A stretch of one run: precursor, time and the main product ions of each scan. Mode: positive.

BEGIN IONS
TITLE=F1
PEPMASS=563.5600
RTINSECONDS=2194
282.237 471
507.153 51
533.166 999
534.194 155
END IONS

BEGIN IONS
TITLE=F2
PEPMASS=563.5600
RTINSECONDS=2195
282.231 507
507.095 44
533.209 999
534.207 154
END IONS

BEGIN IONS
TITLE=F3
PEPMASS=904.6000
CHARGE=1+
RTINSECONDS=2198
311.297 298
603.670 124
604.744 122
605.677 98
622.315 84
707.424 87
825.679 194
869.788 277
887.069 174
887.806 999
END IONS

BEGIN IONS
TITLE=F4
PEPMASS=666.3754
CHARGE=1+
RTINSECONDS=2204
215.145 34
223.054 42
271.208 72
279.117 105
335.180 113
433.159 63
453.127 81
509.190 433
565.254 146
621.317 999
END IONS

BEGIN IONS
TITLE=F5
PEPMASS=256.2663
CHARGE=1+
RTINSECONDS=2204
116.140 731
130.141 488
180.094 659
185.997 499
190.070 962
211.021 999
215.091 702
220.102 451
239.272 941
241.286 578
END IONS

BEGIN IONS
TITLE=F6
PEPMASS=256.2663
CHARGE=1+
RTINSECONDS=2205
139.123 364
167.183 226
180.094 439
181.005 302
186.241 570
214.202 467
215.134 307
220.089 225
224.032 193
238.216 999
END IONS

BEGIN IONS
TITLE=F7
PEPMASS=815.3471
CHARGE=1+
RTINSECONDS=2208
194.927 999
797.542 214
798.712 117
END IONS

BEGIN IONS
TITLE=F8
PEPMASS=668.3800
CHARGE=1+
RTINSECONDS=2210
279.117 49
280.121 56
336.184 51
454.130 48
455.133 61
510.194 177
511.197 284
567.260 99
622.320 132
623.324 999
END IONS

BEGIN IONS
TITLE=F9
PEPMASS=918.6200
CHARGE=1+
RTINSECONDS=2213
311.326 418
443.336 44
621.500 34
622.646 36
623.454 80
637.401 999
900.517 94
901.737 431
END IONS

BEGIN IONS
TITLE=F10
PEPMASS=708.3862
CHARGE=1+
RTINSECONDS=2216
184.075 115
291.246 184
292.251 163
335.180 87
509.190 299
551.330 111
565.253 129
601.035 61
621.316 999
678.353 69
END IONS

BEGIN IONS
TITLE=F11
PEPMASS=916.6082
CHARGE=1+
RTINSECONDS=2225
213.117 92
271.096 136
311.359 197
509.240 360
565.392 497
621.402 999
633.717 155
637.421 471
863.587 98
899.717 357
END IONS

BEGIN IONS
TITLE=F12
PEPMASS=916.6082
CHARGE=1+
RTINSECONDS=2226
565.438 143
619.736 275
621.404 999
637.484 536
804.880 153
871.691 181
878.189 135
898.793 597
899.676 406
907.542 435
END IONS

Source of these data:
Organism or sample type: Mus musculus
Acquired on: LTQ Orbitrap Velos
Study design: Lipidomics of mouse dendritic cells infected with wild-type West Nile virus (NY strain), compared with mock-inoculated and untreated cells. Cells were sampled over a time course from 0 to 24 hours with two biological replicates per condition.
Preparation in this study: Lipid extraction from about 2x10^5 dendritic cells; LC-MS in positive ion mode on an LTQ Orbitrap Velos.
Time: 0 h
Material: dendritic cells
Treatment: untreated
Method: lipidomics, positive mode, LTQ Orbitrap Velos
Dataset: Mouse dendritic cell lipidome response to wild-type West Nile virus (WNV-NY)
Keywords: omics, proteomics, West Nile virus
MassIVE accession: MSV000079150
